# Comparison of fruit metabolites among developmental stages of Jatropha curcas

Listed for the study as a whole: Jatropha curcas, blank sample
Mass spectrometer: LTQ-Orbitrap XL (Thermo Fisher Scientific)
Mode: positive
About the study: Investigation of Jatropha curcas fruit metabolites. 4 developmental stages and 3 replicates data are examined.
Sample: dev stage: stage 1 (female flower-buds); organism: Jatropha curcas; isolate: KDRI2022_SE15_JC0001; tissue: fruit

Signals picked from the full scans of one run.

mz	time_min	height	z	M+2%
822.135	16.70	5.6e5	1	10
787.098	16.70	2.6e5	1	12
413.141	16.70	2.3e5	1	-
1012.163	16.70	1.7e5	1	-
172.520	16.70	9.4e4	-	-
390.187	16.70	8.4e4	-	-
625.187	16.73	1.7e5	-	-
192.581	16.73	1.6e5	-	-
742.212	16.76	7.7e5	1	-
355.102	16.76	6.8e5	1	-
163.039	16.76	1.5e5	-	-
447.245	16.76	1.1e5	-	-
332.181	16.76	9.5e4	-	-
295.165	16.76	8.1e4	-	-
223.108	16.79	5.0e5	1	-
191.091	16.79	4.7e5	-	-
173.081	16.79	3.2e5	-	-
268.081	16.79	2.2e5	-	-
757.197	16.79	1.8e5	1	-
461.224	16.79	1.3e5	-	-
218.138	16.79	1.1e5	-	-
155.070	16.79	1.0e5	-	-
441.269	16.79	8.4e4	-	-
901.239	16.79	7.9e4	-	-
448.229	16.82	1.2e5	-	-
369.711	16.82	1.0e5	-	-
177.034	16.86	3.2e5	-	-
302.207	16.86	8.5e4	-	-
330.202	16.86	8.0e4	-	-
274.092	16.89	6.6e5	1	-
281.794	16.89	1.4e5	-	-
246.097	16.89	1.2e5	-	-
374.228	16.89	1.1e5	-	-
291.086	16.89	9.5e4	-	-
743.202	16.92	4.2e5	1	8
595.144	16.92	3.9e5	1	-
289.070	16.92	1.2e5	-	-
641.134	16.92	8.1e4	1	-
818.104	16.96	4.1e5	1	11
611.139	16.96	3.5e5	1	-
267.134	16.96	2.1e5	-	-
502.119	16.96	1.5e5	1	-
537.209	16.96	8.3e4	-	-
727.207	16.99	6.1e5	1	-
741.202	16.99	1.4e5	1	-
392.155	16.99	9.4e4	-	-
237.123	17.02	2.2e5	-	-
611.160	17.02	1.6e5	1	-
465.102	17.02	9.4e4	-	-
629.171	17.02	8.0e4	-	-
177.034	17.05	2.9e5	-	-
883.207	17.05	2.3e5	1	16
265.143	17.05	2.1e5	-	-
485.092	17.05	1.8e5	1	-
462.233	17.05	1.4e5	-	-
280.129	17.05	9.6e4	-	-
216.086	17.08	9.1e4	-	-
448.228	17.08	8.9e4	-	-
188.070	17.11	3.3e5	-	-
526.112	17.11	9.3e4	2	-
470.165	17.11	9.0e4	-	-
1068.319	17.11	8.7e4	1	-
669.124	17.11	8.3e4	1	-
414.197	17.14	3.5e5	1	-
397.170	17.14	3.3e5	1	-
285.097	17.14	1.5e5	-	-
523.102	17.14	1.4e5	1	-
435.128	17.14	1.2e5	1	-
905.271	17.14	1.0e5	-	-
922.297	17.14	1.0e5	-	-
187.108	17.14	9.5e4	-	-
1179.304	17.14	7.9e4	1	-
135.102	17.17	6.5e5	1	-
379.160	17.17	4.2e5	1	-
157.086	17.17	8.3e4	-	-
657.229	17.20	7.9e5	1	6
1217.361	17.20	5.6e5	1	27
601.260	17.20	4.6e5	1	-
404.181	17.20	3.1e5	1	-
281.113	17.20	2.4e5	1	-
206.094	17.20	2.1e5	1	-
621.142	17.20	1.0e5	1	-
205.102	17.22	5.0e5	1	59
205.092	17.22	4.0e5	-	-
205.088	17.22	2.0e5	-	-
316.186	17.22	1.5e5	-	-
205.105	17.22	1.4e5	-	-
205.111	17.22	9.1e4	-	-
205.083	17.22	8.4e4	-	-
409.187	17.25	8.4e5	-	-
476.260	17.25	4.7e5	1	-
295.129	17.25	2.7e5	1	-
1005.169	17.25	2.4e5	1	16
909.209	17.25	1.9e5	1	12
188.067	17.25	1.3e5	-	-
1113.299	17.25	1.2e5	-	-
145.086	17.25	1.1e5	-	-
505.182	17.25	1.0e5	-	-
205.093	17.28	3.8e5	-	-
283.118	17.28	3.0e5	3	-
424.174	17.28	2.3e5	2	-
439.179	17.28	9.6e4	-	-
817.266	17.28	9.4e4	-	-
649.296	17.28	9.4e4	-	-
851.235	17.28	7.9e4	-	-
300.201	17.31	4.2e5	1	-
613.176	17.31	2.1e5	1	-
803.287	17.31	1.5e5	1	-
328.233	17.31	1.3e5	-	-
565.203	17.31	1.2e5	1	-
283.081	17.31	1.1e5	-	-
293.122	17.31	9.3e4	-	-
265.143	17.31	9.2e4	-	-
599.197	17.34	4.3e5	1	-
283.175	17.34	1.6e5	-	-
887.260	17.34	1.4e5	1	-
361.113	17.34	8.4e4	-	-
485.092	17.37	8.0e5	1	-
986.204	17.37	5.7e5	1	11
333.081	17.37	5.1e5	1	-
282.536	17.37	2.1e5	2	-
297.060	17.37	1.8e5	-	-
507.074	17.37	1.6e5	1	-
527.061	17.37	1.5e5	-	-
437.144	17.37	1.4e5	1	-
279.050	17.37	1.2e5	-	-
799.156	17.37	1.1e5	-	-
153.018	17.37	1.1e5	-	-
171.029	17.37	1.0e5	-	-
1052.457	17.37	9.7e4	2	-
629.134	17.37	9.7e4	-	-
290.523	17.37	8.3e4	-	-
523.048	17.37	8.1e4	-	-
616.223	17.40	2.9e5	1	-
522.124	17.40	1.5e5	1	-
204.087	17.40	1.2e5	-	-
743.202	17.43	7.6e5	1	8
301.092	17.43	1.2e5	1	-
959.099	17.43	8.8e4	1	-
380.091	17.46	8.1e5	1	-
615.191	17.46	3.9e5	1	-
632.218	17.46	2.2e5	1	-
313.091	17.49	1.8e5	1	-
284.076	17.49	1.4e5	-	-
401.065	17.49	8.5e4	-	-
205.541	17.49	8.3e4	-	-
819.088	17.52	2.8e5	1	-
1006.136	17.52	1.4e5	1	-
663.149	17.52	1.3e5	2	-
1318.360	17.52	1.3e5	1	36
1157.292	17.52	1.1e5	-	-
474.255	17.52	1.1e5	-	-
976.344	17.55	1.2e5	-	-
227.128	17.55	1.0e5	-	-
300.191	17.55	9.1e4	-	-
346.149	17.58	2.2e5	-	-
295.102	17.58	1.8e5	-	-
236.058	17.58	9.0e4	-	-
1122.402	17.61	1.6e5	1	-
403.157	17.61	1.4e5	-	-
381.175	17.61	1.4e5	1	-
405.133	17.61	1.3e5	-	-
189.076	17.61	1.3e5	-	-
219.123	17.61	1.1e5	-	-
249.133	17.61	1.1e5	-	-
402.594	17.61	8.2e4	2	-
795.171	17.64	1.4e5	1	-
153.127	17.67	5.5e5	1	-
351.201	17.67	3.7e5	1	-
333.191	17.67	2.1e5	-	-
235.117	17.67	8.9e4	-	-
1246.324	17.67	8.4e4	1	-
325.149	17.70	7.1e5	1	-
117.091	17.70	2.3e5	-	-
275.121	17.70	2.2e5	2	-
395.112	17.70	1.9e5	-	-
334.092	17.70	1.8e5	-	-
347.131	17.70	1.7e5	-	-
206.045	17.70	1.2e5	-	-
649.291	17.70	1.1e5	-	-
883.208	17.70	1.1e5	1	-
1043.241	17.70	1.0e5	-	-
316.223	17.70	9.1e4	-	-
295.165	17.70	9.0e4	-	-
370.207	17.70	8.1e4	-	-
273.545	17.70	8.0e4	-	-
544.106	17.70	7.9e4	-	-
583.165	17.73	1.9e5	-	-
485.092	17.73	1.6e5	1	-
234.133	17.73	1.2e5	-	-
465.102	17.76	2.8e5	1	-
497.092	17.76	2.7e5	1	-
346.128	17.76	1.6e5	-	-
1109.095	17.76	1.1e5	1	-
586.122	17.80	6.4e5	1	-
320.124	17.80	1.8e5	-	-
215.013	17.80	1.4e5	-	-
252.145	17.80	1.3e5	-	-
288.191	17.80	9.2e4	-	-
127.039	17.83	6.2e5	-	-
826.130	17.83	3.5e5	1	11
145.049	17.83	2.8e5	-	-
968.071	17.83	2.5e5	-	-
1155.276	17.83	2.0e5	1	28
265.154	17.83	1.3e5	-	-
256.039	17.83	8.7e4	-	-
467.118	17.87	6.7e5	1	-
215.608	17.87	5.0e5	2	-
305.065	17.87	4.3e5	1	-
595.165	17.87	2.5e5	1	-
234.135	17.87	2.0e5	1	-
639.082	17.87	1.6e5	1	-
1155.120	17.87	1.3e5	1	-
430.208	17.87	1.2e5	-	-
983.063	17.90	6.0e5	1	8
1170.111	17.90	3.5e5	1	-
177.034	17.90	2.9e5	-	-
392.218	17.90	9.6e4	-	-
1301.334	17.90	9.3e4	-	-
401.170	17.93	1.2e5	-	-
295.139	18.00	7.0e5	1	-
319.097	18.00	2.5e5	-	-
613.176	18.00	1.6e5	1	-
317.120	18.00	1.3e5	-	-
559.155	18.00	1.1e5	1	-
1416.179	18.00	9.3e4	1	-
187.560	18.00	9.3e4	-	-
331.102	18.00	8.2e4	-	-
352.102	18.03	7.2e5	1	-
334.092	18.03	6.0e5	1	-
163.060	18.03	1.0e5	-	-
1043.242	18.03	1.0e5	-	-
539.150	18.03	9.2e4	-	-
544.106	18.03	9.1e4	-	-
160.076	18.03	8.9e4	-	-
316.081	18.03	8.8e4	-	-
192.065	18.03	8.7e4	-	-
273.545	18.03	8.1e4	-	-
153.127	18.07	2.4e5	1	-
351.201	18.07	2.1e5	-	-
915.110	18.07	1.9e5	1	-
295.102	18.07	1.3e5	-	-
355.102	18.07	1.1e5	-	-
320.124	18.07	9.2e4	-	-
967.068	18.10	5.8e5	-	-
219.123	18.10	1.4e5	-	-
1154.116	18.14	2.6e5	-	-
654.130	18.17	2.5e5	1	-
376.160	18.17	1.6e5	-	-
969.074	18.17	1.0e5	-	-
985.080	18.20	1.4e5	1	-
292.129	18.20	1.1e5	-	-
445.175	18.20	8.5e4	-	-
795.202	18.23	2.9e5	2	-
406.207	18.23	2.6e5	1	-
344.228	18.23	2.6e5	1	-
193.086	18.23	1.7e5	-	-
390.176	18.23	1.3e5	-	-
245.186	18.23	1.1e5	-	-
807.181	18.23	8.3e4	2	-
209.117	18.26	2.6e5	-	-
331.573	18.26	1.2e5	2	-
183.065	18.26	1.2e5	-	-
711.312	18.26	9.3e4	2	-
602.139	18.26	8.6e4	2	-
1147.314	18.29	2.7e5	1	22
605.147	18.29	2.2e5	1	-
883.229	18.29	1.7e5	1	-
408.180	18.31	2.5e5	1	-
1182.351	18.31	2.1e5	1	23
653.129	18.31	1.7e5	-	-
737.171	18.31	1.4e5	-	-
742.234	18.31	1.2e5	1	-
319.140	18.31	8.3e4	-	-
621.121	18.31	8.2e4	1	-
1101.494	18.31	8.2e4	1	-
289.070	18.34	2.6e5	1	-
318.202	18.34	1.9e5	-	-
988.323	18.34	1.8e5	1	-
871.265	18.34	1.7e5	-	-
1178.335	18.34	8.7e4	1	-
257.138	18.37	4.6e5	1	-
436.217	18.37	2.9e5	1	-
419.191	18.37	1.1e5	-	-
926.292	18.37	1.0e5	1	-
295.165	18.39	2.2e5	1	-
360.213	18.39	1.7e5	-	-
397.071	18.39	1.1e5	-	-
352.160	18.39	9.3e4	-	-
165.055	18.39	8.1e4	-	-
332.218	18.42	7.2e5	1	-
1170.111	18.42	4.0e5	1	21
147.044	18.42	1.9e5	-	-
1031.266	18.42	1.8e5	1	20
438.103	18.42	1.4e5	-	-
263.139	18.42	8.6e4	-	-
537.082	18.45	1.7e5	1	-
216.123	18.45	1.4e5	-	-
592.345	18.45	1.4e5	1	-
915.219	18.48	1.9e5	1	-
872.275	18.48	1.3e5	1	-
1265.138	18.48	8.6e4	1	-
273.549	18.48	8.6e4	-	-
420.186	18.50	6.3e5	1	-
192.069	18.50	2.1e5	-	-
138.055	18.50	1.6e5	-	-
353.663	18.50	1.6e5	2	-
822.245	18.53	1.1e5	1	-
361.089	18.53	9.0e4	-	-
1006.209	18.53	7.9e4	1	-
1138.121	18.56	3.9e5	1	19
409.071	18.56	3.8e5	1	-
737.171	18.56	1.2e5	1	-
701.165	18.56	1.0e5	-	-
337.111	18.56	8.5e4	-	-
668.109	18.59	2.8e5	1	7
408.179	18.59	2.3e5	-	-
288.192	18.59	1.8e5	-	-
939.234	18.59	1.6e5	2	-
201.112	18.59	9.3e4	-	-
380.191	18.59	8.8e4	-	-
389.239	18.61	3.5e5	-	-
1109.095	18.61	1.0e5	1	-
1141.085	18.64	1.0e5	1	-
209.117	18.67	5.0e5	1	-
406.207	18.67	3.7e5	1	-
404.155	18.67	2.9e5	1	13
613.176	18.67	2.5e5	1	-
302.207	18.67	2.2e5	-	-
377.056	18.67	1.9e5	-	-
102.128	18.67	1.6e5	-	-
712.249	18.67	1.5e5	1	-
329.074	18.67	1.1e5	-	-
174.054	18.67	8.1e4	-	-
225.076	18.70	3.7e5	1	-
153.127	18.70	2.9e5	1	-
351.201	18.70	9.8e4	-	-
333.191	18.70	9.0e4	-	-
660.203	18.70	8.6e4	-	-
207.065	18.70	8.4e4	-	-
174.055	18.75	3.3e5	-	-
759.275	18.75	2.9e5	1	9
424.082	18.75	1.9e5	1	-
193.049	18.75	1.8e5	-	-
185.081	18.75	1.2e5	-	-
1083.266	18.75	9.9e4	2	-
568.309	18.75	9.9e4	-	-
265.155	18.78	2.4e5	1	-
392.074	18.78	1.5e5	1	-
378.076	18.78	1.4e5	-	-
217.050	18.78	1.3e5	2	-
707.230	18.78	1.2e5	1	-
347.134	18.78	1.1e5	-	-
146.060	18.78	8.3e4	-	-
893.214	18.78	8.0e4	1	-
193.050	18.81	6.1e5	1	-
867.213	18.81	5.3e5	-	-
619.093	18.81	5.0e5	1	5
637.104	18.81	3.2e5	1	-
376.100	18.81	3.2e5	1	-
654.130	18.81	1.9e5	1	-
819.219	18.81	1.8e5	1	-
399.176	18.81	1.5e5	1	-
546.161	18.81	1.4e5	-	-
724.256	18.81	9.7e4	-	-
545.176	18.81	9.1e4	1	-
130.159	18.81	8.6e4	-	-
336.108	18.84	7.9e5	1	-
595.166	18.84	4.0e5	1	-
354.118	18.84	2.5e5	1	-
346.197	18.84	1.3e5	-	-
372.129	18.84	1.2e5	-	-
318.097	18.84	8.1e4	-	-
641.171	18.87	4.6e5	1	-
595.145	18.87	1.8e5	1	-
1184.128	18.90	4.6e5	1	17
974.148	18.90	1.1e5	1	-
567.171	18.92	3.1e5	1	-
377.056	18.92	1.7e5	1	-
803.224	18.92	1.2e5	-	-
434.166	18.92	1.2e5	-	-
329.074	18.92	8.9e4	-	-
420.186	18.95	1.7e5	1	-
330.565	18.95	1.1e5	-	-
581.177	18.95	8.8e4	-	-
245.186	18.98	5.4e5	1	-
343.102	18.98	3.1e5	1	14
272.150	18.98	2.1e5	2	-
361.113	18.98	1.3e5	-	-
603.132	18.98	1.2e5	1	-
1161.294	19.00	6.9e5	1	22
400.218	19.00	2.1e5	1	-
141.091	19.00	1.8e5	-	-
159.102	19.00	1.0e5	-	-
406.207	19.03	5.0e5	1	-
227.128	19.03	4.4e5	1	-
338.181	19.03	2.1e5	-	-
388.254	19.03	1.7e5	1	-
581.170	19.03	1.4e5	1	-
581.124	19.03	1.2e5	1	-
